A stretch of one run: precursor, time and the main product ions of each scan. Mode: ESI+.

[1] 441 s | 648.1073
x=337.1057 y=999
x=648.1056 y=567
x=338.1078 y=183
x=329.1920 y=27
x=604.4229 y=27
x=137.0995 y=26
x=474.7932 y=26
x=108.0824 y=25
x=213.1179 y=25
x=233.1747 y=25

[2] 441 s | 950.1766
x=117.0892 y=999
x=679.4595 y=965
x=737.5005 y=848
x=186.1261 y=663
x=244.1653 y=650
x=273.1829 y=621
x=302.2086 y=611
x=215.1466 y=605
x=795.5426 y=595
x=175.1311 y=576

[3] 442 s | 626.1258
x=623.0320 y=999
x=624.0312 y=163
x=622.0273 y=140
x=108.0811 y=82
x=117.0884 y=76
x=175.1329 y=61
x=233.1739 y=53
x=541.0098 y=51
x=559.0189 y=43
x=115.0727 y=39

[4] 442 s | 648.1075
x=337.1052 y=999
x=648.1069 y=664
x=338.1071 y=95
x=175.1352 y=45
x=108.0828 y=43
x=363.9084 y=40
x=203.0901 y=38
x=409.2635 y=34
x=137.1045 y=34
x=117.0881 y=30

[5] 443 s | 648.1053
x=337.1054 y=999
x=648.1077 y=956
x=338.1058 y=168
x=175.1326 y=55
x=99.0776 y=51
x=233.1754 y=47
x=305.8728 y=41
x=247.8311 y=37
x=438.2855 y=35
x=117.0865 y=32

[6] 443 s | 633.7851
x=108.0826 y=999
x=166.1265 y=568
x=447.2956 y=490
x=233.1779 y=429
x=117.0885 y=414
x=195.1473 y=388
x=115.0719 y=386
x=99.0772 y=370
x=186.1228 y=347
x=87.0415 y=327

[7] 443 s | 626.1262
x=623.0321 y=999
x=624.0335 y=209
x=117.0880 y=161
x=622.0275 y=130
x=175.1316 y=98
x=541.0085 y=81
x=108.0829 y=73
x=137.1047 y=70
x=540.0072 y=61
x=559.0150 y=58

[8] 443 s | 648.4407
x=337.1048 y=999
x=648.4415 y=931
x=338.1072 y=192
x=175.1307 y=77
x=267.1810 y=41
x=117.0876 y=32
x=447.2952 y=29
x=244.1691 y=27
x=157.1201 y=26
x=233.1835 y=26

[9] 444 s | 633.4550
x=117.0870 y=999
x=215.1457 y=689
x=108.0829 y=586
x=99.0772 y=553
x=175.1324 y=543
x=137.1060 y=506
x=115.0745 y=486
x=195.8043 y=466
x=244.1676 y=466
x=273.1920 y=376

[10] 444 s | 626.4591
x=623.0325 y=999
x=624.0328 y=230
x=117.0881 y=223
x=108.0822 y=160
x=175.1315 y=144
x=115.0737 y=81
x=541.0112 y=69
x=137.1042 y=62
x=233.1750 y=53
x=415.9764 y=47

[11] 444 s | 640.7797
x=438.2901 y=999
x=496.3313 y=766
x=267.1751 y=759
x=467.3086 y=682
x=247.8315 y=672
x=351.2242 y=564
x=81.0275 y=523
x=409.2679 y=451
x=325.2144 y=449
x=215.1439 y=425

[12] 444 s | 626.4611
x=623.0307 y=999
x=624.0335 y=348
x=175.1306 y=159
x=233.1737 y=127
x=117.0865 y=124
x=108.0840 y=99
x=541.0117 y=87
x=291.2172 y=74
x=99.0755 y=70
x=115.0722 y=67

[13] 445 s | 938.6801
x=175.1312 y=999
x=262.1967 y=931
x=233.1750 y=906
x=117.0880 y=898
x=291.2178 y=542
x=108.0833 y=504
x=166.1222 y=305
x=115.0723 y=303
x=157.1227 y=300
x=99.0743 y=245

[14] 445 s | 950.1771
x=679.4619 y=999
x=621.4181 y=797
x=117.0886 y=689
x=795.5424 y=655
x=273.1865 y=624
x=505.3418 y=583
x=302.2070 y=525
x=563.3777 y=472
x=331.2317 y=429
x=853.5833 y=429

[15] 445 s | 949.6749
x=273.1846 y=999
x=621.4247 y=864
x=302.2064 y=851
x=215.1428 y=653
x=563.3831 y=560
x=679.4622 y=549
x=795.5493 y=518
x=447.3048 y=506
x=186.1214 y=477
x=737.5056 y=466

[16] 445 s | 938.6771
x=233.1741 y=999
x=175.1302 y=767
x=117.0884 y=549
x=291.2142 y=539
x=262.1995 y=503
x=87.0400 y=484
x=349.2613 y=348
x=407.3005 y=343
x=157.1173 y=293
x=320.2355 y=278

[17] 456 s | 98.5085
x=86.9998 y=999
x=96.0058 y=785
x=90.9450 y=211
x=96.9902 y=74

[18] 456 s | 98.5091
x=87.0003 y=999
x=96.0074 y=395
x=90.9422 y=304
x=97.0077 y=119
x=82.9902 y=91
x=87.9970 y=86
x=96.0483 y=86
x=77.9935 y=75
x=86.0030 y=72
x=88.9497 y=72

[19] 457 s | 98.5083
x=86.9999 y=999
x=96.0060 y=783
x=77.9938 y=214
x=97.0059 y=168
x=86.0018 y=73
x=87.9994 y=71
x=90.9409 y=67
x=82.9901 y=59
x=89.9357 y=43
x=95.9784 y=29

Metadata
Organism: Homo sapiens
Instrument: maXis
Material: skin
Clinical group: healthy
Dataset: DrugMetabolism
Tags: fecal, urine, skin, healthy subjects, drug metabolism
